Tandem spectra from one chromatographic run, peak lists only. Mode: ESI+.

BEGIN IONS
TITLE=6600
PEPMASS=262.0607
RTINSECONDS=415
56.051 10
70.067 8
81.047 13
82.054 10
83.063 35
86.099 28
93.049 27
95.063 10
110.075 100
184.971 60
END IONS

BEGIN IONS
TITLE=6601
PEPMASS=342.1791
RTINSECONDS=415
97.031 100
113.038 8
END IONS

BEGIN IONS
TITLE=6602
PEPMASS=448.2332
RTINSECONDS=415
70.068 10
97.029 100
113.038 13
130.055 10
286.160 10
308.146 10
361.208 10
413.191 10
430.229 10
448.233 85
END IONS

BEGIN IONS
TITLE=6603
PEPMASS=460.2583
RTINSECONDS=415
84.083 13
129.105 100
198.130 11
216.143 43
309.168 18
310.145 5
327.175 12
345.191 6
363.201 7
460.253 27
END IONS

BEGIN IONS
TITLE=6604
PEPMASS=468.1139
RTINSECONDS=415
97.031 6
123.061 6
129.106 43
136.066 100
216.141 8
267.165 6
309.178 6
327.178 6
348.079 24
460.256 14
END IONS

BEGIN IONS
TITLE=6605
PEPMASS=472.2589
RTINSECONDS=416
70.067 9
84.084 9
97.027 9
102.059 14
116.073 9
123.060 14
129.108 100
136.067 43
208.065 9
240.145 23
END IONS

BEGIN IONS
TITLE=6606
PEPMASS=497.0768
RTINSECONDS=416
97.030 100
98.985 18
123.060 11
129.105 7
135.007 7
173.028 7
213.026 11
227.080 7
325.061 15
END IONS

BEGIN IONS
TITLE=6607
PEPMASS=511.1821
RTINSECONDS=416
53.071 6
64.029 6
70.064 6
71.073 6
206.057 11
217.124 11
249.066 11
365.110 28
391.003 11
511.177 100
END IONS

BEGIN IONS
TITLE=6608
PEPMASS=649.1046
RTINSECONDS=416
83.975 4
97.031 100
113.042 8
178.896 4
195.016 8
213.028 32
227.076 16
325.059 95
511.196 16
553.245 8
END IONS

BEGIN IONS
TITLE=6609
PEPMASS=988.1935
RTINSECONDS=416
524.078 5
542.089 8
664.146 100
END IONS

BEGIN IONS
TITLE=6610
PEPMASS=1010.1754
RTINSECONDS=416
524.084 13
542.109 10
546.066 7
564.074 90
664.160 58
686.124 100
870.079 13
888.150 10
END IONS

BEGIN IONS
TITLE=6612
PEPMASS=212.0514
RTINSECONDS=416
43.030 11
44.051 100
80.973 6
86.074 6
87.057 15
90.061 51
98.006 7
114.071 27
123.000 56
123.984 91
END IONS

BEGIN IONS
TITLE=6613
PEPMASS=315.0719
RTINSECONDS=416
41.039 7
70.068 26
75.058 7
84.090 11
86.022 7
90.055 11
97.030 100
114.059 15
123.987 15
187.116 11
END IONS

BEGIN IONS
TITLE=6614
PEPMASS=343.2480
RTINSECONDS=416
41.042 4
70.068 7
72.081 51
97.031 100
98.033 90
113.034 4
114.041 6
228.078 4
246.123 4
255.153 4
END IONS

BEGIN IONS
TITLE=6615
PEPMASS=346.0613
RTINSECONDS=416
84.082 16
97.033 32
98.036 16
98.985 100
112.052 16
129.109 16
130.108 16
136.067 59
137.071 16
248.104 32
END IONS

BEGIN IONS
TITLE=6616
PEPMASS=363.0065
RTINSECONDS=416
98.989 24
112.040 24
129.105 24
136.067 86
136.937 24
148.063 24
216.120 32
247.105 50
248.089 32
262.160 100
END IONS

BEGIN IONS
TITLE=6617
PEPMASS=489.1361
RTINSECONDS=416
184.078 38
226.098 6
264.052 100
280.101 4
360.071 44
378.086 21
489.129 8
END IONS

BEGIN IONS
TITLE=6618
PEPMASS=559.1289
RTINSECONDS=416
136.066 39
264.047 7
348.081 100
360.076 6
END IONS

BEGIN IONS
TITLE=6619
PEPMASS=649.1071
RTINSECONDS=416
97.031 100
136.066 7
195.010 5
213.026 16
227.071 5
325.056 48
348.087 22
END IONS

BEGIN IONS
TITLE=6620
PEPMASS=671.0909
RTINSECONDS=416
347.044 100
END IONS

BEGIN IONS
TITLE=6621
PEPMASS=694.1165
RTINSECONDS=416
168.072 7
232.092 7
250.101 7
347.039 59
362.087 7
369.014 11
370.068 100
428.063 7
524.090 18
542.099 11
END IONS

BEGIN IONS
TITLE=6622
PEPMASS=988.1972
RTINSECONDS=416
524.074 7
542.082 6
664.145 100
END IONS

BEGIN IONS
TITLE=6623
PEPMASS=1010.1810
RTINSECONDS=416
450.032 6
524.081 6
542.062 9
546.075 6
564.063 82
664.145 58
686.120 100
870.082 9
888.120 15
1010.190 15
END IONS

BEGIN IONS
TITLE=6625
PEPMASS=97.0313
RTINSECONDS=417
41.039 86
43.042 100
44.071 86
44.923 86
45.902 86
47.062 86
51.027 86
52.020 86
58.947 100
88.923 100
END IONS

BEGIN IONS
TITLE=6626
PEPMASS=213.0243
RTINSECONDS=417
43.030 22
44.054 44
45.056 33
70.067 100
91.063 44
97.029 33
115.073 44
123.002 33
123.983 83
124.981 33
END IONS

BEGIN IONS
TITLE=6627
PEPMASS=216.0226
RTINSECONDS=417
43.914 33
44.050 100
64.989 33
70.064 67
83.095 33
84.050 33
100.081 33
101.041 33
115.051 33
124.991 33
END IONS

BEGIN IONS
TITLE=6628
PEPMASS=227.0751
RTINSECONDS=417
55.020 100
57.034 50
66.005 50
68.050 50
69.013 50
95.062 100
97.029 100
99.045 100
136.120 100
167.053 100
END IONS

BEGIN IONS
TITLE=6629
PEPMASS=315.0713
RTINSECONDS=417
70.067 24
86.027 11
96.045 19
97.029 100
99.055 7
114.059 20
132.072 7
182.054 7
187.112 7
252.065 7
END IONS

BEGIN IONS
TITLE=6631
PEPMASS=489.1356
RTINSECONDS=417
97.031 6
184.079 25
226.087 4
264.050 100
360.076 31
378.086 11
END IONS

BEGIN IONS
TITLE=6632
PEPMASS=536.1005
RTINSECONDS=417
184.078 19
212.053 81
264.047 100
281.061 7
360.074 38
378.089 14
415.055 7
489.126 5
END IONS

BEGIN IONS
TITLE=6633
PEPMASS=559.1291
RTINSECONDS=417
136.066 44
348.087 100
END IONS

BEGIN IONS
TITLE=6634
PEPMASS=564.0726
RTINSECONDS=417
97.031 11
136.070 33
200.936 16
222.107 16
250.098 27
296.967 28
314.967 21
348.089 100
444.263 21
450.035 60
END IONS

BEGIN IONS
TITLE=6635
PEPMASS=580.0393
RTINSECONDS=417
112.061 20
136.049 20
215.107 20
226.166 20
312.923 20
330.956 20
408.056 30
444.293 20
448.995 40
466.011 100
END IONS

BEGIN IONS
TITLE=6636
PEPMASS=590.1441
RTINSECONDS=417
136.066 5
296.096 5
299.027 7
362.055 7
427.011 7
428.004 9
443.094 15
461.091 26
572.136 42
590.142 100
END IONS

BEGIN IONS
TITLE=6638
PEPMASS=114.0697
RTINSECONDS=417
41.040 29
43.031 33
44.052 100
45.950 29
48.970 29
49.986 29
51.893 29
54.915 29
66.025 33
68.052 33
END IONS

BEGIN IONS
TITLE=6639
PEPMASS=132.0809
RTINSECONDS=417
41.039 5
43.030 14
44.051 100
62.928 7
68.052 15
86.064 15
90.058 6
END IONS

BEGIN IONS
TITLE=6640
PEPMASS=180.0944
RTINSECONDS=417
56.965 14
107.028 100
109.043 20
110.073 45
135.071 63
138.070 32
151.064 23
152.055 25
163.067 60
165.070 31
END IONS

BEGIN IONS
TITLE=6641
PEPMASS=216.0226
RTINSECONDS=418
43.019 50
44.051 100
52.057 50
56.963 50
67.020 50
69.072 50
135.076 100
136.052 100
138.070 100
165.070 100
END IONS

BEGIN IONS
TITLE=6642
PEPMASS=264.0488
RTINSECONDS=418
56.050 28
70.030 28
86.100 57
88.024 57
97.031 43
98.064 28
112.055 100
125.003 28
184.078 57
242.919 57
END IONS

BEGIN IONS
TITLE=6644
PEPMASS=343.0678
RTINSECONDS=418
70.066 5
72.083 38
84.050 9
88.041 31
97.031 100
98.033 99
102.056 9
113.036 7
130.056 13
148.065 8
END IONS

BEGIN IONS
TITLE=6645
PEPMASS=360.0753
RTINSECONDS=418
43.020 6
43.970 6
57.070 6
70.067 13
97.030 43
98.036 13
101.072 13
166.068 13
184.078 100
264.050 13
END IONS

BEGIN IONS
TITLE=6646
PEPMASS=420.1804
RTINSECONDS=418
97.031 14
104.109 100
125.000 5
184.078 5
258.116 83
420.182 14
END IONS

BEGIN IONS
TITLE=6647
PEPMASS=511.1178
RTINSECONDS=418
86.100 30
104.107 26
206.067 34
226.957 91
286.033 25
322.979 29
328.042 33
400.067 24
452.043 100
511.116 98
END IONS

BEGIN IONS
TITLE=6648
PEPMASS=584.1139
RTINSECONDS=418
97.030 100
227.073 6
274.978 11
292.992 8
307.046 11
405.024 50
END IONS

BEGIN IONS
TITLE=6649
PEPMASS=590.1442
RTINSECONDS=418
97.031 44
307.041 5
405.024 15
427.005 9
428.016 13
443.088 12
461.088 19
515.108 5
572.132 47
590.145 100
END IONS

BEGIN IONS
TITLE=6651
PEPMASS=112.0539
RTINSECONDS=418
42.035 19
43.030 19
52.023 10
67.033 19
68.014 19
69.046 29
70.053 10
94.040 19
95.026 100
112.056 29
END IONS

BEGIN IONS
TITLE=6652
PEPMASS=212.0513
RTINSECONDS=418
43.030 10
44.050 100
86.074 5
87.056 12
90.057 31
114.069 25
122.999 42
123.984 49
END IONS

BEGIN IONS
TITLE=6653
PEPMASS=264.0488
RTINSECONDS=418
44.051 32
56.052 32
70.068 32
87.057 32
104.111 48
112.050 48
123.000 81
123.983 48
184.076 100
242.925 48
END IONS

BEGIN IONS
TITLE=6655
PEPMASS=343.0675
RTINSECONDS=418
70.068 7
72.082 94
84.047 33
88.042 79
90.057 7
97.029 74
98.038 71
102.056 18
130.055 100
148.065 24
END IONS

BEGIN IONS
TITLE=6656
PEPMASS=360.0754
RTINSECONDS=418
70.067 16
75.899 10
85.028 10
86.098 10
97.034 10
98.035 16
125.002 10
184.078 100
245.121 16
264.050 16
END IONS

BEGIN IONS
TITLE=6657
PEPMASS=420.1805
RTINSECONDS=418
86.096 4
97.030 4
104.111 100
125.005 4
184.081 4
258.118 92
420.182 10
END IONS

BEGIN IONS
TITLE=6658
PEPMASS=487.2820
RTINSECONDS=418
70.064 1
129.106 1
237.142 2
243.052 1
258.118 2
294.167 2
326.189 6
416.236 8
470.256 4
487.285 100
END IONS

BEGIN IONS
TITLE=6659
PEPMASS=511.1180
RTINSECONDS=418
86.099 24
206.063 50
226.090 20
226.961 87
328.040 38
340.994 18
400.064 38
452.034 100
487.282 81
511.122 99
END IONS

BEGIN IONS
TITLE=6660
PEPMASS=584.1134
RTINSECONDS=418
97.031 100
227.073 5
274.983 13
292.997 11
307.044 9
405.029 62
END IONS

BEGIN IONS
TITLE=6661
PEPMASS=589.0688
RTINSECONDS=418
97.029 12
200.940 6
296.965 6
329.028 10
405.027 10
427.011 100
END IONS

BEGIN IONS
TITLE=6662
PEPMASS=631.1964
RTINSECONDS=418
327.093 100
427.011 7
END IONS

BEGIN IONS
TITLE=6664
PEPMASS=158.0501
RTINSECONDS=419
58.064 50
70.073 50
72.082 100
81.045 50
83.071 50
84.087 50
95.069 50
98.097 50
110.069 100
112.083 100
END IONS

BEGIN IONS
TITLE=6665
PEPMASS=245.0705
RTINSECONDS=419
86.100 25
94.041 5
95.026 7
112.053 100
125.000 11
142.034 4
166.065 4
184.081 55
END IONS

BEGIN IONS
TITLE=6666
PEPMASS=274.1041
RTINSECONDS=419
57.035 16
67.056 16
71.060 16
80.054 16
84.048 25
99.057 25
112.053 65
121.032 86
169.065 25
184.081 100
END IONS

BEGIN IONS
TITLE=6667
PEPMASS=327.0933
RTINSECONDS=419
94.031 6
97.030 24
98.986 35
112.052 6
152.033 20
170.044 21
180.031 22
198.046 100
309.081 7
327.096 32
END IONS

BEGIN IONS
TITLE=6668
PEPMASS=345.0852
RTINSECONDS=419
112.043 19
136.065 100
148.068 8
173.099 7
176.065 7
218.073 7
219.107 11
229.089 7
230.075 28
247.105 49
END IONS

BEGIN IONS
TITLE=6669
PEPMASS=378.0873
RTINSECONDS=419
84.084 6
86.100 6
104.111 6
130.052 6
135.084 6
136.064 13
166.074 13
184.079 100
247.107 10
264.050 57
END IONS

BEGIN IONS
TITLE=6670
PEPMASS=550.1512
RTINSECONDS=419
177.040 100
211.078 15
231.055 41
243.054 33
245.065 16
271.031 14
306.086 16
421.101 72
475.098 14
550.145 20
END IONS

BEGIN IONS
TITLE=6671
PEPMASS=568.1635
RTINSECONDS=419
177.038 88
211.080 8
231.053 28
243.050 17
245.065 9
271.031 9
306.084 21
421.104 100
475.114 29
550.151 54
END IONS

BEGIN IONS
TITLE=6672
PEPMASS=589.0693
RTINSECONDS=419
177.038 7
296.962 7
329.028 7
421.101 12
427.005 100
475.120 4
550.141 8
END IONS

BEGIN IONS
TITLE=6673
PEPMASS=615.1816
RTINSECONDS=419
112.052 100
324.068 36
427.005 9
END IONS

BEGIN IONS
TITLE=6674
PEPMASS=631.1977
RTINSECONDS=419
112.052 12
324.071 6
327.093 100
END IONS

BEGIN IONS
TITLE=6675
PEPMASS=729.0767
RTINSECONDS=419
97.030 79
227.065 8
274.987 12
292.996 15
307.044 19
325.050 37
327.093 38
405.024 100
631.302 8
END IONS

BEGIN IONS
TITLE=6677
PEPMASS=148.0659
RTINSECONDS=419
56.051 28
74.007 7
84.047 100
85.050 35
106.907 7
END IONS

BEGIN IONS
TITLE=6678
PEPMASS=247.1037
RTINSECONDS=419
84.044 4
136.067 100
148.066 8
END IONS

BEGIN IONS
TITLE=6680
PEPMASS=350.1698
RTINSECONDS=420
46.065 30
84.044 18
88.040 17
102.058 24
130.053 51
136.065 100
137.071 28
138.068 12
148.065 58
158.047 7
END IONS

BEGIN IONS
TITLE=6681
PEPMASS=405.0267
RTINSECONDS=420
97.031 100
113.037 4
END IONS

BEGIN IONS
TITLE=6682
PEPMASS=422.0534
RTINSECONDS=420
97.031 100
END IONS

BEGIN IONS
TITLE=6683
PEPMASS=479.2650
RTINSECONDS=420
97.031 29
126.061 2
138.060 2
158.098 2
186.075 3
258.168 3
259.151 12
276.177 49
359.226 4
479.267 100
END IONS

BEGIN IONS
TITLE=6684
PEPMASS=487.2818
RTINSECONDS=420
70.064 2
129.106 1
237.140 2
326.197 4
381.202 1
398.230 2
416.241 10
470.262 3
479.261 4
487.281 100
END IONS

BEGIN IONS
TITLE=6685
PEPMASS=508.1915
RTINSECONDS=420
70.069 9
156.071 33
173.098 100
179.054 9
184.070 9
233.069 15
308.103 9
361.133 27
416.241 11
487.288 51
END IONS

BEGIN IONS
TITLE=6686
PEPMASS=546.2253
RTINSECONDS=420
126.055 21
127.043 8
136.072 8
163.065 8
168.072 16
186.083 16
204.090 100
222.105 63
264.113 12
361.133 12
END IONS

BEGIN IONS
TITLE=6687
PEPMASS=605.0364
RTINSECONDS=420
138.063 10
148.072 10
168.070 10
180.093 82
186.083 32
204.100 39
363.008 10
378.967 18
442.978 100
460.982 10
END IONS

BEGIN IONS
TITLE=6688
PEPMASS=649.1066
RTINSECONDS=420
97.031 100
180.103 11
195.008 11
204.092 11
213.024 34
325.056 50
348.086 27
363.010 11
378.977 11
384.946 11
END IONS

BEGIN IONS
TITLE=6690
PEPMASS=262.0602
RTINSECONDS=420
60.083 7
70.070 7
84.047 7
86.100 38
130.052 7
142.035 11
147.083 7
158.956 11
166.963 7
184.971 100
END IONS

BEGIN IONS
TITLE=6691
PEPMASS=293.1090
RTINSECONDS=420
56.051 5
74.063 8
86.062 18
88.042 14
102.059 7
114.057 20
132.068 100
160.066 43
END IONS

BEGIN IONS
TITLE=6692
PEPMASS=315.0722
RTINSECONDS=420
60.046 11
70.067 68
97.031 100
114.063 11
132.076 18
160.066 11
182.047 62
239.079 11
256.075 11
257.083 30
END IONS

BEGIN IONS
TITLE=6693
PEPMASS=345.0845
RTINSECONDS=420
112.040 12
136.066 100
148.065 12
174.083 5
176.060 12
190.081 9
219.104 17
229.092 7
230.071 27
247.107 39
END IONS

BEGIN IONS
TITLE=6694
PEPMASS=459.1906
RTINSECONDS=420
84.047 58
98.988 38
102.063 58
136.067 96
148.063 96
183.084 58
230.076 58
241.102 58
247.103 77
259.104 100
END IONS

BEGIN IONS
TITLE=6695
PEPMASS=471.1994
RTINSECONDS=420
85.032 40
116.071 80
130.052 60
146.086 60
147.083 100
208.065 80
225.093 80
227.109 80
238.078 60
291.131 60
END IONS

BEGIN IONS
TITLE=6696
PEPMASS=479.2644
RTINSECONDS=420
175.123 2
186.081 2
232.150 2
258.173 5
259.149 9
276.178 38
359.219 2
479.262 100
END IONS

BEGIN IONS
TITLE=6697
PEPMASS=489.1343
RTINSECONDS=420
184.082 31
226.088 5
264.048 100
360.077 47
378.089 16
END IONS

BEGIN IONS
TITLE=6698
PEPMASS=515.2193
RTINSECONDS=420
180.092 100
184.078 7
264.048 16
360.074 7
378.084 4
END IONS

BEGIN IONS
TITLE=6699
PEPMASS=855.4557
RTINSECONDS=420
86.985 2
93.001 2
97.033 2
134.001 2
154.104 2
180.092 17
187.942 2
515.268 4
736.377 4
855.453 100
END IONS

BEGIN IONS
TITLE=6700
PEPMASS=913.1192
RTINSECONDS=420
152.904 7
195.236 7
427.014 100
509.107 13
589.071 40
611.055 13
612.063 13
671.063 20
751.045 39
855.453 41
END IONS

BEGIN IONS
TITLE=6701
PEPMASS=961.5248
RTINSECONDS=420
77.079 1
207.018 1
244.165 1
363.839 1
426.236 1
427.017 4
435.067 1
589.057 2
913.462 2
961.523 100
END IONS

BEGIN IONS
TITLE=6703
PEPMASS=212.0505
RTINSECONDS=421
43.029 12
44.051 100
80.049 6
80.972 6
86.079 6
90.057 48
97.074 12
114.068 33
122.999 67
123.983 64
END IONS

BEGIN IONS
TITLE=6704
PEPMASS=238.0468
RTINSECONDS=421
57.070 50
58.997 50
86.008 50
102.988 75
114.005 100
121.006 75
125.081 50
126.065 50
132.010 75
132.995 50
END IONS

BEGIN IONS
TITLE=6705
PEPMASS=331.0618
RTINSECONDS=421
40.051 40
56.973 40
70.068 40
84.046 40
98.985 100
123.058 60
124.008 40
136.066 40
207.057 80
269.047 60
END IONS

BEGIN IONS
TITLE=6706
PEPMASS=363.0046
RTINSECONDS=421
112.043 10
136.066 100
136.934 6
177.070 6
219.106 12
229.100 6
230.071 10
247.103 31
248.094 8
262.165 8
END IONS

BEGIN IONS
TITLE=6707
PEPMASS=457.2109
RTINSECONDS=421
70.070 40
102.058 40
116.074 40
136.069 80
185.101 60
195.079 40
213.086 100
227.116 60
247.109 40
342.140 100
END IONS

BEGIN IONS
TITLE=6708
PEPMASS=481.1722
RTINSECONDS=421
60.048 19
70.066 38
154.053 38
189.092 100
217.084 38
231.104 29
244.169 69
272.096 29
290.108 29
389.180 29
END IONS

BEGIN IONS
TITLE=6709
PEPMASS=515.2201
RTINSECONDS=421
180.092 100
END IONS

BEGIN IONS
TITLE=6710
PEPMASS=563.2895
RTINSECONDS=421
129.108 13
147.112 9
163.065 9
180.092 24
186.085 9
204.094 56
222.103 24
305.197 9
371.167 9
563.290 100
END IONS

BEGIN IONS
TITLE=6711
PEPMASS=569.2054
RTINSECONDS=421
177.038 90
178.038 31
231.051 22
232.054 18
307.091 17
421.099 42
422.103 100
476.117 31
551.155 72
569.206 18
END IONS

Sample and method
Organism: Homo sapiens
Mass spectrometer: ABI Sciex 6600 TripleTOF
Material: breast cancer cells
Strain: MCF-7
Genotype: YEATS7 knockdown
Run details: sample source: MCF-7 cell; chromatography: Reversed phase; ACQUITY UPLC BEH Amide (100 x 2.1mm,1.7um)
Title: Untargeted metabolomic profile in control and YEATS4 knockdown MCF-7 cells
